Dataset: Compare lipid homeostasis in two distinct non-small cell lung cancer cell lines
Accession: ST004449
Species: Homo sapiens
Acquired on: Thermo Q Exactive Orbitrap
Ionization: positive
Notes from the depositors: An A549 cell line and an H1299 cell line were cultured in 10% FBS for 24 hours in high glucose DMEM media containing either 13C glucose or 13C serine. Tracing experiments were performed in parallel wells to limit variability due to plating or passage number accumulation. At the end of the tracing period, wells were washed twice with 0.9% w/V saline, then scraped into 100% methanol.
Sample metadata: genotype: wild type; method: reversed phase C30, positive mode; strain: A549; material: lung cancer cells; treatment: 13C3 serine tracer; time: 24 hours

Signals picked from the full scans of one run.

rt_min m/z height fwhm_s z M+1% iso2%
22.30 963.7603 2.6e5 3 1 79 -
22.30 483.2717 1.9e5 52 - - -
22.31 1043.9532 9.0e5 12 1 33 -
22.31 880.6565 8.4e5 8 1 30 -
22.31 988.7732 7.8e5 7 1 69 -
22.31 1031.9434 7.5e5 37 - - -
22.31 811.7040 7.4e5 9 1 51 -
22.31 692.6820 7.2e5 6 - - -
22.31 1016.8030 7.2e5 8 - - -
22.31 990.7857 6.8e5 8 1 43 43
22.31 1006.8609 6.6e5 20 1 36 -
22.31 766.6915 6.5e5 5 1 46 -
22.31 794.7227 6.3e5 5 - - -
22.31 690.6757 6.2e5 7 - - -
22.31 795.7076 6.0e5 11 1 54 -
22.31 385.3292 5.8e5 31 - - -
22.31 940.8501 5.6e5 15 - - -
22.31 797.6880 5.6e5 9 - - -
22.31 846.6521 5.5e5 6 - - -
22.31 1015.7918 4.8e5 5 - - -
22.31 691.6784 4.5e5 4 - - -
22.31 739.5730 4.5e5 12 1 59 -
22.31 754.7396 4.4e5 4 - - -
22.31 1014.7899 4.4e5 13 - - -
22.31 1056.9640 4.4e5 12 1 78 -
22.31 1008.9634 4.1e5 20 - - -
22.31 1026.9586 3.9e5 10 - - -
22.31 987.8877 3.7e5 6 - - -
22.31 709.6126 3.7e5 6 - - -
22.31 998.9200 3.7e5 8 - - -
22.31 820.7390 3.7e5 12 - - -
22.31 1398.3874 3.3e5 4 - - -
22.31 768.7070 3.3e5 11 1 71 -
22.31 1310.2141 3.2e5 5 - - -
22.31 723.7081 3.1e5 13 - - -
22.31 851.6209 3.1e5 10 - - -
22.31 799.7396 3.1e5 34 - - -
22.31 801.7275 3.0e5 11 - - -
22.31 992.7243 2.9e5 11 - - -
22.31 1090.8211 2.8e5 5 1 56 -
22.31 772.6931 2.7e5 14 1 75 -
22.31 962.7553 2.6e5 6 - - -
22.31 726.6116 2.5e5 26 - - -
22.31 740.6749 2.5e5 12 1 67 -
22.31 1114.7651 2.5e5 13 - - -
22.31 788.7227 2.5e5 49 - - -
22.31 815.7357 2.5e5 29 - - -
22.31 1246.1637 2.4e5 15 - - -
22.31 1041.9761 2.4e5 12 - - -
22.31 710.5174 2.4e5 28 - - -
22.31 1313.1957 2.4e5 11 - - -
22.31 905.6981 2.4e5 33 - - -
22.31 775.7423 2.4e5 9 - - -
22.31 966.9146 2.3e5 44 - - -
22.31 919.8800 2.3e5 25 - - -
22.31 789.7231 2.2e5 16 - - -
22.31 674.5058 2.1e5 17 - - -
22.31 554.3472 2.0e5 8 - - -
22.31 1249.1243 1.9e5 8 - - -
22.31 860.6874 1.9e5 9 - - -
22.31 1174.0945 1.8e5 14 - - -
22.31 269.2111 1.8e5 4 - - -
22.31 695.7226 1.8e5 18 - - -
22.31 925.8663 1.7e5 11 - - -
22.33 500.3794 2.3e5 14 - - -
22.34 781.6920 2.8e5 9 - - -
22.34 793.7110 2.4e5 11 - - -
22.34 466.3799 1.7e5 31 - - -
22.34 422.2537 1.7e5 29 - - -
22.36 635.4893 1.9e5 11 - - -
22.37 821.7422 2.3e5 9 - - -
22.37 847.6553 1.9e5 7 - - -
22.37 1092.8335 1.9e5 16 - - -
22.37 577.9491 1.9e5 13 - - -
22.37 604.6027 1.8e5 4 - - -
22.37 920.8280 1.7e5 6 - - -
22.39 970.7871 4.3e5 8 1 48 -
22.39 944.7736 2.4e5 4 - - -
22.39 390.0681 2.0e5 44 - - -
22.39 210.2045 1.9e5 31 - - -
22.39 941.8543 1.8e5 13 - - -
22.40 1268.1391 4.4e5 27 - - -
22.40 798.6909 2.9e5 12 - - -
22.40 972.7980 2.7e5 5 - - -
22.40 400.2541 2.5e5 12 - - -
22.40 994.7306 2.4e5 10 - - -
22.40 956.8050 2.3e5 6 - - -
22.40 1088.7449 2.3e5 8 - - -
22.40 894.8107 2.0e5 4 - - -
22.44 914.7577 9.1e5 10 1 62 54
22.44 705.6329 8.1e5 37 - - -
22.44 1794.4860 7.2e5 5 1 162 -
22.44 982.9282 6.8e5 5 - - -
22.44 942.7857 6.4e5 15 1 45 -
22.44 976.9769 5.1e5 6 1 83 -
22.44 639.6306 4.5e5 31 - - -
22.44 750.6902 4.3e5 19 - - -
22.44 818.7246 3.6e5 10 - - -
22.44 1136.8392 3.6e5 18 - - -
22.44 1024.9752 3.6e5 6 - - -
22.44 1435.8922 3.4e5 5 - - -
22.44 1009.9424 3.4e5 4 - - -
22.44 548.4268 3.1e5 13 - - -
22.44 1139.8500 2.9e5 15 - - -
22.44 786.7444 2.9e5 10 - - -
22.44 479.3197 2.7e5 18 - - -
22.44 792.7400 2.3e5 20 - - -
22.44 616.4628 2.3e5 48 - - -
22.44 1825.5138 2.2e5 4 - - -
22.44 722.5274 2.1e5 10 - - -
22.44 1279.1714 2.0e5 8 - - -
22.44 680.4811 1.9e5 5 - - -
22.44 465.4046 1.8e5 9 - - -
22.44 763.7028 1.8e5 6 - - -
22.46 888.7412 5.2e5 9 1 52 -
22.46 973.8684 2.2e5 7 - - -
22.46 830.7710 2.1e5 51 - - -
22.46 1041.9269 2.0e5 33 - - -
22.46 684.5411 1.8e5 8 - - -
22.49 442.3375 3.1e5 30 - - -
22.49 974.8718 2.7e5 6 - - -
22.49 1247.1656 2.0e5 20 - - -
22.50 780.7080 2.8e5 19 - - -
22.50 758.6433 2.4e5 6 - - -
22.51 1110.8234 4.5e5 10 1 77 94
22.51 1138.8471 4.2e5 14 - - -
22.51 949.8053 3.8e5 10 - - -
22.51 808.7382 2.7e5 20 1 67 -
22.53 996.8037 4.0e5 6 1 49 -
22.53 991.7916 3.8e5 16 - - -
22.53 1137.8427 2.8e5 17 - - -
22.53 998.8149 2.3e5 10 - - -
22.53 945.7833 2.0e5 11 - - -
22.53 819.7272 1.8e5 6 - - -
22.54 940.7735 5.0e5 20 - - -
22.56 920.7712 8.0e5 12 1 69 -
22.56 695.6428 2.6e5 21 - - -
22.56 834.7547 2.4e5 12 - - -
22.56 1094.8483 2.3e5 10 - - -
22.56 1092.8423 1.9e5 13 - - -
22.56 757.6991 1.7e5 9 - - -
22.57 948.8017 4.7e5 12 - - -
22.57 575.3200 3.4e5 18 - - -
22.57 946.7870 3.0e5 12 - - -
22.57 1014.9148 2.7e5 12 - - -
22.57 1040.9705 2.1e5 9 - - -
22.57 628.6029 1.9e5 5 - - -
22.59 941.7762 3.1e5 15 - - -
22.60 992.7247 3.4e5 12 1 87 80
22.60 740.7258 1.9e5 11 - - -
22.61 1868.5044 4.6e5 6 1 169 -
22.61 1309.2084 2.7e5 7 1 106 -
22.61 665.4610 2.0e5 9 - - -
22.61 844.7399 1.9e5 21 - - -
22.61 1281.1800 1.8e5 6 - - -
22.63 1273.1205 1.8e5 4 - - -
22.64 724.7290 2.6e5 22 - - -
22.64 1026.9563 2.2e5 11 1 86 -
22.64 1020.7510 2.1e5 14 - - -
22.64 1897.5323 1.7e5 3 - - -
22.66 1062.8246 4.7e5 9 1 72 89
22.66 999.8721 3.3e5 11 - - -
22.66 1023.7636 2.9e5 27 - - -
22.66 606.4684 2.3e5 42 - - -
22.66 801.7270 2.2e5 15 - - -
22.66 674.5914 1.9e5 7 - - -
22.67 647.6444 5.9e5 15 - - -
22.67 1038.8066 4.4e5 6 1 48 41
22.67 382.3162 3.7e5 50 - - -
22.67 806.7235 2.8e5 16 1 62 -
22.67 777.7195 2.7e5 54 - - -
22.67 734.6960 2.4e5 46 - - -
22.67 786.7451 2.2e5 10 - - -
22.67 962.7360 2.1e5 9 - - -
22.67 786.7087 2.0e5 26 - - -
22.67 577.5176 1.9e5 15 - - -
22.67 421.3217 1.8e5 21 - - -
22.67 440.3580 1.8e5 10 - - -
22.67 763.7030 1.8e5 7 - - -
22.67 643.6047 1.7e5 12 - - -
22.69 1070.8517 4.9e5 12 1 81 -
22.69 1036.8081 3.6e5 8 1 89 -
22.69 974.8172 1.9e5 13 - - -
22.70 837.5234 3.4e5 5 - - -
22.70 1090.8493 2.3e5 12 - - -
22.70 1047.7748 1.9e5 12 - - -
22.70 1246.1643 1.8e5 9 - - -
22.71 452.2432 1.7e5 10 - - -
22.73 551.2406 1.9e5 30 - - -
22.73 789.7245 1.7e5 25 - - -
22.74 870.7546 4.4e5 9 1 81 -
22.74 966.7888 3.9e5 16 1 58 -
22.74 898.7850 3.6e5 8 1 80 -
22.74 286.2308 2.2e5 21 - - -
22.74 845.7436 1.8e5 6 - - -
22.74 1141.8612 1.7e5 6 1 92 -
22.76 928.7730 2.1e5 9 - - -
22.77 998.8173 2.1e5 9 1 71 -
22.81 1069.8364 2.1e5 14 - - -
22.81 674.5049 1.7e5 27 - - -
